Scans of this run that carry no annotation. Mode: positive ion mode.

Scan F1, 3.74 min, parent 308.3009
| M/Z | Height |
| ---: | ---: |
| 94.0687 | 557 |
| 122.0747 | 709 |
| 123.0672 | 684 |
| 136.0770 | 570 |
| 141.0165 | 620 |
| 161.0914 | 557 |
| 163.0800 | 557 |
| 168.8710 | 519 |
| 206.1533 | 620 |
| 228.1909 | 570 |
| 249.1082 | 557 |
| 249.1420 | 1000 |
| 250.1166 | 532 |
| 289.0961 | 671 |

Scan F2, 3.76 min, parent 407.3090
| M/Z | Height |
| ---: | ---: |
| 99.0426 | 758 |
| 116.0734 | 1000 |
| 149.9730 | 667 |
| 193.0923 | 606 |
| 217.0404 | 712 |
| 277.1404 | 667 |
| 301.0935 | 712 |
| 303.1203 | 849 |
| 354.6670 | 652 |
| 360.6618 | 743 |
| 369.2069 | 834 |
| 391.2326 | 652 |
| 405.1860 | 1000 |
| 405.2105 | 712 |

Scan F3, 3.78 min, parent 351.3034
| M/Z | Height |
| ---: | ---: |
| 110.0732 | 310 |
| 154.9261 | 422 |
| 166.0566 | 352 |
| 169.0340 | 528 |
| 207.9647 | 338 |
| 222.1061 | 408 |
| 233.1291 | 324 |
| 235.1630 | 401 |
| 239.1897 | 444 |
| 272.1021 | 331 |
| 293.1263 | 359 |
| 311.6853 | 303 |
| 349.1650 | 1000 |
| 349.1969 | 683 |

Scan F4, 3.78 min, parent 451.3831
| M/Z | Height |
| ---: | ---: |
| 125.0965 | 627 |
| 133.0785 | 667 |
| 161.9918 | 600 |
| 187.1030 | 733 |
| 245.1537 | 867 |
| 270.9708 | 653 |
| 356.0439 | 653 |
| 375.1073 | 1000 |
| 388.1760 | 613 |
| 408.1303 | 733 |
| 415.2377 | 653 |
| 425.6608 | 613 |
| 431.2267 | 773 |
| 449.2201 | 987 |

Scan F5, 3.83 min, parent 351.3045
| M/Z | Height |
| ---: | ---: |
| 99.0431 | 231 |
| 154.1220 | 222 |
| 183.1043 | 213 |
| 207.1045 | 208 |
| 211.0636 | 204 |
| 247.0952 | 231 |
| 261.1044 | 208 |
| 269.8972 | 208 |
| 289.1366 | 213 |
| 293.1382 | 245 |
| 333.1973 | 218 |
| 335.1893 | 208 |
| 349.1630 | 356 |
| 349.1965 | 1000 |

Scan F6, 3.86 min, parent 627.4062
| M/Z | Height |
| ---: | ---: |
| 97.0682 | 472 |
| 152.0858 | 416 |
| 156.8588 | 464 |
| 163.0368 | 432 |
| 174.0244 | 408 |
| 181.0492 | 416 |
| 209.0814 | 1000 |
| 263.0851 | 424 |
| 283.0782 | 440 |
| 364.1391 | 416 |
| 548.6935 | 512 |
| 578.0015 | 448 |
| 593.5279 | 448 |
| 625.3503 | 496 |

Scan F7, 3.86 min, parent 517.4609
| M/Z | Height |
| ---: | ---: |
| 177.1103 | 821 |
| 199.1288 | 536 |
| 221.1372 | 1000 |
| 228.9278 | 464 |
| 243.1449 | 544 |
| 265.1656 | 527 |
| 279.1248 | 428 |
| 335.1127 | 509 |
| 355.2142 | 455 |
| 443.2451 | 428 |
| 469.2718 | 438 |
| 493.8453 | 420 |
| 494.1195 | 447 |
| 513.3134 | 473 |

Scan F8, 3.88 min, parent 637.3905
| M/Z | Height |
| ---: | ---: |
| 121.0633 | 739 |
| 178.1144 | 739 |
| 259.8296 | 822 |
| 367.2216 | 780 |
| 481.2405 | 726 |
| 522.1746 | 726 |
| 590.1399 | 794 |
| 594.2510 | 1000 |
| 595.2070 | 739 |
| 598.3181 | 767 |
| 604.0753 | 808 |
| 621.2494 | 685 |
| 635.3413 | 1000 |
| 635.3770 | 685 |

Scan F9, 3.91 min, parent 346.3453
| M/Z | Height |
| ---: | ---: |
| 111.0944 | 547 |
| 113.0958 | 547 |
| 169.0961 | 653 |
| 196.1038 | 505 |
| 209.0537 | 526 |
| 227.1642 | 674 |
| 258.1037 | 516 |
| 281.1568 | 505 |
| 293.1740 | 600 |
| 294.2167 | 926 |
| 296.0772 | 558 |
| 308.1822 | 537 |
| 309.1996 | 705 |
| 311.2216 | 1000 |

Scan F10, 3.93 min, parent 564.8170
| M/Z | Height |
| ---: | ---: |
| 123.0793 | 543 |
| 133.0842 | 575 |
| 139.0645 | 553 |
| 166.0899 | 564 |
| 179.0745 | 564 |
| 199.1260 | 607 |
| 221.1373 | 1000 |
| 247.1377 | 596 |
| 287.1793 | 585 |
| 324.0879 | 936 |
| 355.1245 | 660 |
| 358.1384 | 660 |
| 385.1265 | 936 |
| 387.1378 | 788 |

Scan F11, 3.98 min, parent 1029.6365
| M/Z | Height |
| ---: | ---: |
| 119.0487 | 364 |
| 167.0683 | 1000 |
| 175.0340 | 531 |
| 175.0761 | 378 |
| 219.0637 | 378 |
| 229.0725 | 385 |
| 313.0603 | 378 |
| 357.0959 | 357 |
| 367.0728 | 385 |
| 385.1226 | 539 |
| 691.1520 | 539 |
| 911.3011 | 385 |
| 1012.2687 | 371 |
| 1027.3623 | 420 |

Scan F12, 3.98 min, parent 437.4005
| M/Z | Height |
| ---: | ---: |
| 133.0280 | 214 |
| 167.1146 | 255 |
| 173.0965 | 223 |
| 209.0853 | 227 |
| 277.9760 | 264 |
| 294.2071 | 241 |
| 303.1239 | 223 |
| 335.1858 | 236 |
| 342.3127 | 218 |
| 368.1220 | 255 |
| 431.1631 | 223 |
| 431.9113 | 277 |
| 435.2340 | 705 |
| 435.2684 | 1000 |

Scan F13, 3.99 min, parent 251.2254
| M/Z | Height |
| ---: | ---: |
| 111.0350 | 564 |
| 135.0692 | 427 |
| 139.8822 | 382 |
| 142.0772 | 455 |
| 154.1271 | 418 |
| 167.0607 | 436 |
| 180.1225 | 391 |
| 207.1705 | 473 |
| 222.1120 | 527 |
| 224.0528 | 573 |
| 226.0947 | 446 |
| 229.0485 | 473 |
| 238.1230 | 609 |
| 249.1469 | 1000 |

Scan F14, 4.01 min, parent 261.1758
| M/Z | Height |
| ---: | ---: |
| 127.0133 | 635 |
| 128.9877 | 635 |
| 169.9796 | 810 |
| 197.0635 | 889 |
| 207.8212 | 635 |
| 220.0410 | 905 |
| 221.0368 | 635 |
| 221.1197 | 762 |
| 225.0915 | 921 |
| 232.1063 | 1000 |
| 240.2495 | 778 |
| 243.0800 | 746 |
| 246.1610 | 651 |
| 259.1373 | 762 |

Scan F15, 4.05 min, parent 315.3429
| M/Z | Height |
| ---: | ---: |
| 120.8685 | 340 |
| 121.9187 | 267 |
| 152.0736 | 387 |
| 184.0507 | 387 |
| 212.1990 | 1000 |
| 218.0795 | 353 |
| 223.0858 | 293 |
| 233.0926 | 253 |
| 243.1420 | 293 |
| 253.1470 | 380 |
| 261.1817 | 320 |
| 279.1508 | 327 |
| 289.1944 | 293 |
| 313.1654 | 513 |

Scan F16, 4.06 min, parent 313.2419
| M/Z | Height |
| ---: | ---: |
| 100.9370 | 286 |
| 107.0484 | 256 |
| 141.1301 | 256 |
| 147.1163 | 246 |
| 157.0849 | 271 |
| 193.9114 | 276 |
| 212.1998 | 1000 |
| 213.2073 | 276 |
| 234.0537 | 276 |
| 235.1204 | 392 |
| 246.0831 | 271 |
| 251.1281 | 342 |
| 253.8822 | 251 |
| 259.1771 | 291 |

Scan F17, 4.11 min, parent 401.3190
| M/Z | Height |
| ---: | ---: |
| 121.0961 | 770 |
| 127.0761 | 1000 |
| 157.0908 | 705 |
| 160.0778 | 688 |
| 179.0025 | 672 |
| 210.1570 | 721 |
| 227.1221 | 786 |
| 228.1399 | 754 |
| 348.7821 | 853 |
| 367.0233 | 917 |
| 367.2368 | 737 |
| 377.1255 | 721 |
| 385.2195 | 803 |
| 388.1093 | 983 |

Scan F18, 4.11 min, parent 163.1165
| M/Z | Height |
| ---: | ---: |
| 95.1333 | 606 |
| 96.9292 | 476 |
| 103.0490 | 606 |
| 105.0346 | 721 |
| 106.0357 | 738 |
| 113.0429 | 1000 |
| 119.0292 | 804 |
| 120.0779 | 656 |
| 124.8362 | 574 |
| 133.0647 | 656 |
| 146.0802 | 836 |
| 146.9979 | 459 |
| 147.0414 | 754 |
| 161.1052 | 754 |

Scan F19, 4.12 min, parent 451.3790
| M/Z | Height |
| ---: | ---: |
| 111.1153 | 454 |
| 171.0996 | 430 |
| 180.0717 | 405 |
| 225.1054 | 504 |
| 251.1205 | 653 |
| 261.1528 | 421 |
| 279.1783 | 430 |
| 283.0852 | 405 |
| 307.1495 | 413 |
| 377.1909 | 661 |
| 394.2251 | 413 |
| 395.1897 | 529 |
| 433.2469 | 612 |
| 449.2508 | 1000 |

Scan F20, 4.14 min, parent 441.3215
| M/Z | Height |
| ---: | ---: |
| 118.0585 | 419 |
| 123.0616 | 495 |
| 138.0666 | 457 |
| 165.0912 | 515 |
| 218.1970 | 476 |
| 233.1259 | 429 |
| 233.1746 | 429 |
| 307.0339 | 448 |
| 309.1750 | 486 |
| 381.1523 | 515 |
| 387.2355 | 515 |
| 389.2053 | 553 |
| 425.2789 | 457 |
| 439.2275 | 1000 |

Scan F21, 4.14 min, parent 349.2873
| M/Z | Height |
| ---: | ---: |
| 113.9395 | 572 |
| 115.0510 | 418 |
| 181.0557 | 429 |
| 231.1432 | 528 |
| 237.0280 | 461 |
| 244.9729 | 539 |
| 263.0889 | 407 |
| 265.1943 | 418 |
| 266.0439 | 440 |
| 291.1535 | 517 |
| 307.2553 | 461 |
| 311.0392 | 1000 |
| 338.1761 | 561 |
| 347.0895 | 495 |

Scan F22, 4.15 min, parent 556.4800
| M/Z | Height |
| ---: | ---: |
| 147.1113 | 554 |
| 176.0517 | 565 |
| 265.1665 | 609 |
| 268.0666 | 619 |
| 277.0876 | 663 |
| 331.1123 | 576 |
| 423.1273 | 543 |
| 467.1753 | 554 |
| 505.1862 | 881 |
| 539.3097 | 674 |
| 547.9811 | 565 |
| 553.3210 | 1000 |
| 553.4305 | 783 |
| 553.7208 | 543 |

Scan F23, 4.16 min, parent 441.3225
| M/Z | Height |
| ---: | ---: |
| 221.9637 | 667 |
| 231.1371 | 607 |
| 245.0197 | 798 |
| 261.1013 | 667 |
| 275.8766 | 667 |
| 317.0904 | 691 |
| 323.2286 | 691 |
| 340.1330 | 572 |
| 365.1729 | 607 |
| 400.1537 | 643 |
| 401.1176 | 619 |
| 404.2561 | 583 |
| 415.1224 | 750 |
| 439.2343 | 1000 |

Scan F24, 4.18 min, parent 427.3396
| M/Z | Height |
| ---: | ---: |
| 97.1017 | 693 |
| 126.1000 | 754 |
| 157.1034 | 877 |
| 160.9956 | 693 |
| 215.0722 | 708 |
| 227.1261 | 693 |
| 241.1048 | 816 |
| 261.1143 | 846 |
| 392.1144 | 693 |
| 393.1869 | 800 |
| 418.1610 | 708 |
| 425.2523 | 954 |
| 425.3080 | 1000 |
| 425.6979 | 723 |

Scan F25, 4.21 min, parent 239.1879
| M/Z | Height |
| ---: | ---: |
| 105.0334 | 486 |
| 110.9728 | 181 |
| 117.0898 | 176 |
| 139.1162 | 218 |
| 141.0899 | 167 |
| 151.1109 | 190 |
| 163.0732 | 1000 |
| 164.0818 | 171 |
| 193.1004 | 269 |
| 209.0883 | 231 |
| 221.1139 | 162 |
| 223.1305 | 194 |
| 223.1781 | 181 |
| 237.2151 | 157 |

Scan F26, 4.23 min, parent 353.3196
| M/Z | Height |
| ---: | ---: |
| 124.0482 | 471 |
| 129.0871 | 459 |
| 147.1235 | 518 |
| 231.1281 | 541 |
| 235.1691 | 447 |
| 263.7059 | 447 |
| 277.1506 | 400 |
| 291.2623 | 459 |
| 293.1638 | 471 |
| 295.1500 | 400 |
| 333.1998 | 459 |
| 335.2043 | 447 |
| 337.2072 | 506 |
| 351.2165 | 1000 |

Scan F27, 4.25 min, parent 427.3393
| M/Z | Height |
| ---: | ---: |
| 123.1146 | 207 |
| 155.1043 | 232 |
| 192.1777 | 207 |
| 216.1326 | 222 |
| 227.0590 | 268 |
| 235.0713 | 222 |
| 287.1573 | 212 |
| 315.2171 | 207 |
| 373.2056 | 232 |
| 377.2699 | 217 |
| 393.8615 | 263 |
| 398.2571 | 212 |
| 413.9312 | 227 |
| 425.2459 | 1000 |

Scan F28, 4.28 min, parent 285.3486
| M/Z | Height |
| ---: | ---: |
| 143.0393 | 595 |
| 149.1261 | 633 |
| 153.0912 | 785 |
| 155.1390 | 646 |
| 207.1017 | 646 |
| 207.1446 | 722 |
| 226.1454 | 734 |
| 240.1599 | 633 |
| 249.1483 | 747 |
| 252.2295 | 1000 |
| 262.1118 | 646 |
| 265.2525 | 595 |
| 266.0958 | 684 |
| 266.2548 | 658 |

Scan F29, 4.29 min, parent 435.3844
| M/Z | Height |
| ---: | ---: |
| 146.0609 | 475 |
| 255.3202 | 525 |
| 288.1461 | 485 |
| 319.1452 | 475 |
| 319.1879 | 505 |
| 320.1556 | 475 |
| 333.2031 | 485 |
| 335.1870 | 505 |
| 369.1754 | 606 |
| 407.2180 | 505 |
| 415.2480 | 495 |
| 417.2413 | 556 |
| 433.2091 | 788 |
| 433.2479 | 1000 |

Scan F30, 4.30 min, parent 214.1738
| M/Z | Height |
| ---: | ---: |
| 128.9833 | 965 |
| 134.9653 | 650 |
| 153.1234 | 579 |
| 166.8885 | 913 |
| 174.9921 | 684 |
| 188.7808 | 88 |
| 193.0037 | 719 |
| 195.0437 | 1000 |

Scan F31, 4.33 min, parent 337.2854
| M/Z | Height |
| ---: | ---: |
| 107.9645 | 741 |
| 131.0867 | 793 |
| 161.0260 | 810 |
| 170.1095 | 896 |
| 197.1168 | 793 |
| 228.0620 | 827 |
| 233.0351 | 1000 |
| 240.1789 | 913 |
| 251.0778 | 879 |
| 253.1884 | 793 |
| 292.1224 | 879 |
| 301.1355 | 724 |
| 303.1901 | 741 |
| 328.1380 | 1000 |

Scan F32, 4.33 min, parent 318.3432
| M/Z | Height |
| ---: | ---: |
| 144.9402 | 507 |
| 179.0640 | 589 |
| 196.1346 | 575 |
| 199.1705 | 575 |
| 200.1709 | 1000 |
| 210.0534 | 507 |
| 236.0979 | 616 |
| 243.1826 | 822 |
| 259.1632 | 507 |
| 261.1081 | 616 |
| 272.7000 | 548 |
| 273.2293 | 548 |
| 279.0390 | 520 |
| 288.1635 | 562 |

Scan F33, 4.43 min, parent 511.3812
| M/Z | Height |
| ---: | ---: |
| 130.0386 | 836 |
| 133.0865 | 1000 |
| 144.0743 | 881 |
| 153.0939 | 761 |
| 155.0986 | 776 |
| 221.7774 | 761 |
| 240.1204 | 940 |
| 248.8066 | 791 |
| 249.0106 | 955 |
| 254.7233 | 895 |
| 270.0875 | 791 |
| 477.2092 | 791 |
| 499.1761 | 821 |
| 509.1709 | 821 |

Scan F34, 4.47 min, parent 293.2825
| M/Z | Height |
| ---: | ---: |
| 84.9597 | 231 |
| 107.0457 | 185 |
| 109.0985 | 177 |
| 140.1061 | 374 |
| 155.0526 | 256 |
| 160.1339 | 1000 |
| 179.1413 | 189 |
| 224.2199 | 185 |
| 235.0474 | 185 |
| 236.1347 | 193 |
| 250.1046 | 214 |
| 270.1071 | 189 |
| 275.1306 | 223 |
| 291.1609 | 177 |

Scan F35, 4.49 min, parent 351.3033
| M/Z | Height |
| ---: | ---: |
| 145.0984 | 526 |
| 151.0402 | 600 |
| 189.1229 | 705 |
| 207.1394 | 610 |
| 246.2177 | 653 |
| 275.2033 | 569 |
| 285.0947 | 600 |
| 293.1805 | 516 |
| 307.0903 | 526 |
| 313.3216 | 537 |
| 315.2512 | 674 |
| 339.1106 | 548 |
| 339.1655 | 537 |
| 349.1990 | 1000 |

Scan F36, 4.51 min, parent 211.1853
| M/Z | Height |
| ---: | ---: |
| 125.9854 | 556 |
| 135.1112 | 556 |
| 149.1097 | 580 |
| 158.0254 | 531 |
| 161.0616 | 753 |
| 167.0997 | 593 |
| 168.0476 | 519 |
| 175.0845 | 617 |
| 181.0844 | 580 |
| 189.9971 | 642 |
| 193.1195 | 1000 |
| 194.1225 | 556 |
| 209.0744 | 704 |
| 209.1511 | 630 |

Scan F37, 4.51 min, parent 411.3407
| M/Z | Height |
| ---: | ---: |
| 110.0672 | 938 |
| 133.0811 | 735 |
| 135.0534 | 813 |
| 195.1886 | 828 |
| 211.1367 | 875 |
| 213.0464 | 735 |
| 240.1546 | 781 |
| 267.0941 | 828 |
| 285.1924 | 1000 |
| 289.1377 | 844 |
| 369.1891 | 766 |
| 377.2812 | 875 |
| 392.9984 | 969 |
| 409.3343 | 907 |

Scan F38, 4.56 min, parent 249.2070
| M/Z | Height |
| ---: | ---: |
| 95.0891 | 361 |
| 116.0569 | 323 |
| 131.0872 | 613 |
| 133.0997 | 310 |
| 147.1458 | 400 |
| 151.0552 | 342 |
| 175.0690 | 387 |
| 178.0595 | 420 |
| 207.0283 | 503 |
| 208.1464 | 329 |
| 217.1382 | 381 |
| 218.1304 | 290 |
| 229.1067 | 290 |
| 247.1310 | 1000 |

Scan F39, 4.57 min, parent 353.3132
| M/Z | Height |
| ---: | ---: |
| 169.0994 | 301 |
| 188.0768 | 214 |
| 212.0661 | 240 |
| 235.1321 | 214 |
| 278.0469 | 275 |
| 295.1872 | 250 |
| 297.1785 | 235 |
| 299.1302 | 209 |
| 334.2117 | 281 |
| 339.1830 | 281 |
| 345.1846 | 219 |
| 351.1737 | 204 |
| 351.2150 | 1000 |
| 351.6510 | 204 |

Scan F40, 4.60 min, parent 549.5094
| M/Z | Height |
| ---: | ---: |
| 102.0640 | 355 |
| 139.0368 | 355 |
| 157.0840 | 645 |
| 177.1048 | 370 |
| 221.1116 | 442 |
| 266.1360 | 377 |
| 292.1708 | 377 |
| 307.0561 | 398 |
| 309.1693 | 435 |
| 323.1476 | 384 |
| 401.1631 | 355 |
| 547.2725 | 515 |
| 547.3616 | 1000 |
| 547.7365 | 464 |

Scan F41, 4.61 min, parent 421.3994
| M/Z | Height |
| ---: | ---: |
| 115.1070 | 325 |
| 158.1182 | 299 |
| 171.1003 | 396 |
| 217.0824 | 357 |
| 321.1940 | 351 |
| 325.2292 | 299 |
| 371.2340 | 279 |
| 395.6621 | 292 |
| 401.2508 | 305 |
| 402.4235 | 299 |
| 412.2627 | 292 |
| 419.1930 | 331 |
| 419.2349 | 838 |
| 419.2738 | 1000 |

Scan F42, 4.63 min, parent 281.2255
| M/Z | Height |
| ---: | ---: |
| 107.0455 | 563 |
| 126.0693 | 678 |
| 133.0626 | 1000 |
| 145.0630 | 540 |
| 147.0880 | 713 |
| 163.1115 | 620 |
| 187.1203 | 736 |
| 197.0561 | 701 |
| 199.0387 | 552 |
| 200.0760 | 575 |
| 211.0735 | 563 |
| 240.1120 | 713 |
| 279.1532 | 724 |
| 279.2065 | 655 |

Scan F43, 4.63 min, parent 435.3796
| M/Z | Height |
| ---: | ---: |
| 155.1077 | 204 |
| 173.1210 | 188 |
| 190.0194 | 208 |
| 198.1190 | 179 |
| 215.1052 | 179 |
| 217.1237 | 233 |
| 286.0977 | 183 |
| 305.1590 | 183 |
| 333.2232 | 179 |
| 382.1327 | 233 |
| 389.2214 | 183 |
| 406.7506 | 213 |
| 433.2074 | 204 |
| 433.2542 | 1000 |

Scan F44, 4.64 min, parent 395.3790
| M/Z | Height |
| ---: | ---: |
| 105.0693 | 358 |
| 116.0569 | 350 |
| 127.1126 | 400 |
| 139.0792 | 442 |
| 327.0983 | 408 |
| 335.1548 | 383 |
| 335.1876 | 350 |
| 356.1170 | 350 |
| 359.2481 | 375 |
| 378.2721 | 358 |
| 383.1331 | 350 |
| 393.1868 | 500 |
| 393.2236 | 1000 |
| 393.2559 | 467 |

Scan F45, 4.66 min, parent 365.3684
| M/Z | Height |
| ---: | ---: |
| 121.0835 | 936 |
| 167.0691 | 936 |
| 209.0804 | 635 |
| 210.0281 | 619 |
| 221.1117 | 635 |
| 255.1307 | 635 |
| 283.1165 | 826 |
| 283.1902 | 682 |
| 303.1598 | 635 |
| 319.2214 | 651 |
| 325.1791 | 651 |
| 345.2029 | 778 |
| 363.1908 | 873 |
| 363.7917 | 1000 |

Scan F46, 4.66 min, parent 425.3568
| M/Z | Height |
| ---: | ---: |
| 212.0313 | 827 |
| 215.1722 | 758 |
| 240.9419 | 810 |
| 249.1652 | 862 |
| 252.1371 | 827 |
| 327.1376 | 776 |
| 327.6669 | 1000 |
| 373.2496 | 758 |
| 378.9610 | 776 |
| 383.0782 | 793 |
| 407.2517 | 793 |
| 408.2847 | 758 |
| 411.2332 | 862 |
| 423.2226 | 879 |

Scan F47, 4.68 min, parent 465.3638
| M/Z | Height |
| ---: | ---: |
| 123.0378 | 446 |
| 169.0812 | 496 |
| 176.1131 | 446 |
| 183.1051 | 389 |
| 247.0900 | 413 |
| 264.9523 | 430 |
| 292.2014 | 372 |
| 319.1679 | 422 |
| 378.1168 | 397 |
| 427.2690 | 380 |
| 449.2793 | 372 |
| 463.2158 | 571 |
| 463.2655 | 1000 |
| 463.3003 | 422 |

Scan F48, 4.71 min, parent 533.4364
| M/Z | Height |
| ---: | ---: |
| 319.1897 | 405 |
| 325.8616 | 484 |
| 335.1949 | 413 |
| 352.0619 | 460 |
| 377.2072 | 413 |
| 392.0926 | 405 |
| 419.2287 | 1000 |
| 430.0918 | 500 |
| 465.2787 | 786 |
| 492.2754 | 444 |
| 498.3291 | 452 |
| 517.1649 | 444 |
| 531.2456 | 468 |
| 531.2745 | 905 |

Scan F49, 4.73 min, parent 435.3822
| M/Z | Height |
| ---: | ---: |
| 121.0991 | 303 |
| 144.0990 | 316 |
| 171.0981 | 335 |
| 189.1102 | 413 |
| 229.9513 | 387 |
| 277.0961 | 323 |
| 301.1372 | 303 |
| 319.1853 | 316 |
| 344.8933 | 303 |
| 353.2320 | 413 |
| 356.1852 | 393 |
| 383.2661 | 355 |
| 396.2057 | 329 |
| 433.2487 | 1000 |

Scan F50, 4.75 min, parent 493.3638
| M/Z | Height |
| ---: | ---: |
| 97.0985 | 766 |
| 145.0992 | 828 |
| 164.0790 | 703 |
| 175.1011 | 875 |
| 185.1118 | 719 |
| 222.1492 | 719 |
| 320.2685 | 734 |
| 335.7314 | 766 |
| 353.1986 | 656 |
| 437.6611 | 781 |
| 445.2200 | 672 |
| 452.7631 | 1000 |
| 461.2880 | 688 |
| 485.7464 | 828 |

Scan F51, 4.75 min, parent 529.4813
| M/Z | Height |
| ---: | ---: |
| 125.0961 | 495 |
| 157.1019 | 515 |
| 161.0573 | 556 |
| 197.1487 | 485 |
| 293.2476 | 455 |
| 340.1429 | 475 |
| 369.1181 | 525 |
| 369.2022 | 465 |
| 383.1807 | 485 |
| 400.1527 | 495 |
| 431.2862 | 566 |
| 492.3206 | 525 |
| 495.3213 | 455 |
| 511.3353 | 1000 |

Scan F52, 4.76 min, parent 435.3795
| M/Z | Height |
| ---: | ---: |
| 176.0820 | 369 |
| 193.1238 | 410 |
| 293.1420 | 353 |
| 303.1920 | 385 |
| 335.2248 | 353 |
| 345.1967 | 353 |
| 350.1945 | 418 |
| 365.1947 | 426 |
| 368.4379 | 525 |
| 371.7684 | 393 |
| 399.2543 | 361 |
| 415.2748 | 475 |
| 417.2649 | 697 |
| 433.2530 | 1000 |

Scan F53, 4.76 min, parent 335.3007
| M/Z | Height |
| ---: | ---: |
| 97.1004 | 797 |
| 123.0394 | 672 |
| 145.1016 | 672 |
| 197.1152 | 688 |
| 223.1290 | 750 |
| 227.1598 | 688 |
| 244.2154 | 875 |
| 247.0628 | 766 |
| 255.0584 | 875 |
| 313.1577 | 594 |
| 315.0975 | 891 |
| 319.1904 | 563 |
| 333.1417 | 1000 |
| 333.1985 | 750 |

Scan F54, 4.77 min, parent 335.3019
| M/Z | Height |
| ---: | ---: |
| 150.9846 | 894 |
| 168.0741 | 789 |
| 179.2141 | 1000 |
| 194.1565 | 737 |
| 212.9455 | 842 |
| 215.1056 | 789 |
| 235.0211 | 807 |
| 245.0680 | 842 |
| 290.1649 | 859 |
| 292.1954 | 894 |
| 314.1513 | 982 |
| 314.9348 | 807 |
| 316.1932 | 737 |
| 333.2005 | 982 |

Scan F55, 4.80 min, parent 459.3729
| M/Z | Height |
| ---: | ---: |
| 75.0338 | 523 |
| 105.0694 | 488 |
| 127.0747 | 756 |
| 136.9941 | 500 |
| 159.0834 | 616 |
| 231.1387 | 582 |
| 237.1124 | 500 |
| 245.1647 | 535 |
| 271.1397 | 546 |
| 271.1626 | 582 |
| 291.1522 | 488 |
| 416.3628 | 488 |
| 441.2526 | 1000 |
| 457.2536 | 663 |

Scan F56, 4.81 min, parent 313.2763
| M/Z | Height |
| ---: | ---: |
| 156.0983 | 360 |
| 171.1033 | 1000 |
| 188.0663 | 432 |
| 189.1047 | 368 |
| 195.1060 | 360 |
| 196.0995 | 352 |
| 219.2757 | 392 |
| 263.2393 | 352 |
| 264.1602 | 400 |
| 266.1659 | 344 |
| 268.1564 | 352 |
| 268.2020 | 384 |
| 273.1618 | 408 |
| 281.1887 | 456 |

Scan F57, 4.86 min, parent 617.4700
| M/Z | Height |
| ---: | ---: |
| 111.0785 | 675 |
| 155.1008 | 818 |
| 157.0847 | 753 |
| 163.0994 | 675 |
| 181.0921 | 779 |
| 235.9500 | 636 |
| 243.1566 | 662 |
| 280.2578 | 649 |
| 391.2592 | 688 |
| 463.2353 | 818 |
| 530.3549 | 740 |
| 581.3018 | 740 |
| 614.3652 | 636 |
| 615.3376 | 1000 |

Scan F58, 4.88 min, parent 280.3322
| M/Z | Height |
| ---: | ---: |
| 127.0750 | 381 |
| 131.0035 | 349 |
| 159.1164 | 309 |
| 188.1268 | 381 |
| 207.0149 | 341 |
| 209.1562 | 365 |
| 223.1305 | 309 |
| 239.0503 | 365 |
| 244.1288 | 453 |
| 250.2542 | 317 |
| 256.9883 | 349 |
| 261.2227 | 373 |
| 261.7793 | 381 |
| 278.1783 | 1000 |

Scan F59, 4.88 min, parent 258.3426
| M/Z | Height |
| ---: | ---: |
| 94.0561 | 860 |
| 104.0726 | 631 |
| 107.9653 | 737 |
| 133.0292 | 895 |
| 139.8458 | 614 |
| 154.1309 | 737 |
| 155.1058 | 789 |
| 163.1349 | 982 |
| 211.0946 | 579 |
| 222.1496 | 631 |
| 237.2171 | 631 |
| 238.1190 | 1000 |
| 241.1315 | 842 |
| 249.1004 | 877 |

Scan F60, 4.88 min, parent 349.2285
| M/Z | Height |
| ---: | ---: |
| 95.0992 | 902 |
| 135.0357 | 1000 |
| 171.8411 | 706 |
| 196.0832 | 706 |
| 265.8776 | 628 |
| 277.1464 | 686 |
| 287.2072 | 686 |
| 288.1252 | 647 |
| 289.0887 | 941 |
| 307.1518 | 882 |
| 330.2526 | 647 |
| 335.2399 | 667 |
| 347.2299 | 902 |
| 347.3226 | 647 |

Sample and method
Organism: Homo sapiens
Mass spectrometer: maXis
Preparation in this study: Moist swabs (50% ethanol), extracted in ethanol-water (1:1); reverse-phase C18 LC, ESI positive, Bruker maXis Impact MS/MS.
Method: electrospray ionization (positive), C18 reverse phase, maXis Impact
Extract: ethanol-water (1:1)
Material: skin swab
Clinical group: healthy
Study: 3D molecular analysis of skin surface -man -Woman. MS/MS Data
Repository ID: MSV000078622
